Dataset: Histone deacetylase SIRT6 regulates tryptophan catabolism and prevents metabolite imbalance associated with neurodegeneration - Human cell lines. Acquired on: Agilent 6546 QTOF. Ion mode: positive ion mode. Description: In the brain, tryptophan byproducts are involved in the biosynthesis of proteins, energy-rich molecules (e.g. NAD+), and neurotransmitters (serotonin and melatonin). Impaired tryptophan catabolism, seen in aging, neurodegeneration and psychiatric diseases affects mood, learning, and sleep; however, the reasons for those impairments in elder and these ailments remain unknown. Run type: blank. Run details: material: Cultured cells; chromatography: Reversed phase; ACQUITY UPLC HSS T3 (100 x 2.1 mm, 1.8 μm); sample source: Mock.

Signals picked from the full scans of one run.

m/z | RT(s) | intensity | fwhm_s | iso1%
153.086 | 98 | 1.2e4 | 6 | -
212.150 | 98 | 9.3e3 | 10 | -
139.050 | 99 | 7.2e4 | 6 | -
274.187 | 99 | 7.0e4 | 6 | 14
238.013 | 99 | 6.4e4 | 8 | 11
217.140 | 99 | 4.4e4 | 8 | -
355.163 | 99 | 3.9e4 | 6 | 19
348.121 | 99 | 3.9e4 | 5 | -
401.231 | 99 | 3.3e4 | 5 | -
138.055 | 99 | 3.3e4 | 13 | -
209.059 | 99 | 3.1e4 | 8 | -
193.997 | 99 | 2.4e4 | 5 | -
188.000 | 99 | 1.9e4 | 8 | -
140.012 | 99 | 1.7e4 | 8 | -
343.189 | 99 | 1.7e4 | 8 | -
652.960 | 99 | 1.7e4 | 9 | -
527.157 | 99 | 1.6e4 | 10 | -
107.966 | 99 | 1.4e4 | 5 | -
104.039 | 99 | 1.3e4 | 6 | -
85.498 | 99 | 1.2e4 | 8 | -
110.081 | 99 | 1.2e4 | 10 | -
269.054 | 99 | 1.1e4 | 8 | -
329.163 | 99 | 1.1e4 | 5 | -
629.932 | 99 | 9.0e3 | 8 | -
86.517 | 101 | 6.1e4 | 10 | -
357.168 | 101 | 6.0e4 | 8 | 18
191.971 | 101 | 5.2e4 | 9 | -
178.526 | 101 | 3.9e4 | 8 | -
115.017 | 101 | 3.6e4 | 8 | -
199.975 | 101 | 2.5e4 | 5 | -
163.018 | 101 | 1.9e4 | 9 | -
216.564 | 101 | 1.8e4 | 6 | -
186.992 | 101 | 1.8e4 | 9 | -
286.044 | 101 | 1.7e4 | 5 | -
522.202 | 101 | 1.5e4 | 9 | -
78.529 | 101 | 1.4e4 | 8 | -
232.997 | 101 | 1.4e4 | 10 | -
403.068 | 101 | 1.4e4 | 5 | -
95.504 | 101 | 1.3e4 | 9 | -
113.963 | 101 | 1.2e4 | 8 | -
285.147 | 101 | 1.2e4 | 8 | -
326.984 | 101 | 1.2e4 | 8 | -
137.080 | 101 | 1.1e4 | 13 | -
107.031 | 101 | 1.1e4 | 9 | -
317.038 | 101 | 9.6e3 | 5 | -
454.011 | 101 | 9.2e3 | 9 | -
453.004 | 101 | 9.0e3 | 8 | -
408.190 | 102 | 5.9e4 | 9 | 21
148.096 | 102 | 4.1e4 | 8 | -
186.956 | 102 | 3.3e4 | 14 | -
64.021 | 102 | 3.3e4 | 21 | -
227.105 | 102 | 3.2e4 | 10 | -
170.540 | 102 | 2.8e4 | 8 | -
343.151 | 102 | 2.6e4 | 9 | -
192.978 | 102 | 2.4e4 | 9 | -
177.007 | 102 | 2.0e4 | 11 | -
312.133 | 102 | 1.7e4 | 11 | -
299.126 | 102 | 1.6e4 | 13 | -
145.030 | 102 | 1.6e4 | 8 | -
165.543 | 102 | 1.6e4 | 9 | -
82.022 | 102 | 1.4e4 | 15 | -
153.016 | 102 | 1.2e4 | 6 | -
196.063 | 102 | 1.1e4 | 10 | -
93.505 | 102 | 1.0e4 | 10 | -
209.023 | 102 | 9.3e3 | 8 | -
173.529 | 103 | 3.3e4 | 8 | -
313.142 | 103 | 1.9e4 | 8 | -
178.118 | 103 | 1.8e4 | 5 | -
211.092 | 103 | 1.7e4 | 18 | -
275.087 | 103 | 1.7e4 | 8 | -
110.020 | 103 | 1.6e4 | 14 | -
323.137 | 103 | 1.5e4 | 11 | -
299.138 | 103 | 1.1e4 | 8 | -
158.970 | 103 | 1.0e4 | 14 | -
622.254 | 104 | 4.0e4 | 5 | -
371.159 | 104 | 1.0e4 | 6 | -
574.176 | 106 | 7.3e4 | 6 | 23
365.104 | 106 | 6.9e4 | 20 | 17
73.077 | 106 | 6.2e4 | 8 | -
784.306 | 106 | 5.0e4 | 6 | 33
406.162 | 106 | 4.9e4 | 5 | -
390.190 | 106 | 3.6e4 | 5 | -
257.146 | 106 | 3.5e4 | 6 | -
74.060 | 106 | 3.3e4 | 6 | -
522.234 | 106 | 3.2e4 | 5 | -
349.139 | 106 | 3.2e4 | 6 | -
218.010 | 106 | 3.2e4 | 6 | -
73.090 | 106 | 2.9e4 | 8 | -
405.155 | 106 | 2.8e4 | 5 | -
250.032 | 106 | 2.6e4 | 6 | -
548.178 | 106 | 2.3e4 | 6 | -
202.180 | 106 | 1.9e4 | 5 | -
387.051 | 106 | 1.8e4 | 6 | -
196.100 | 106 | 1.8e4 | 6 | -
202.038 | 106 | 1.7e4 | 6 | -
453.081 | 106 | 1.3e4 | 11 | -
335.089 | 106 | 1.3e4 | 5 | -
317.192 | 106 | 1.3e4 | 6 | -
151.035 | 106 | 1.2e4 | 10 | -
413.205 | 106 | 1.2e4 | 9 | -
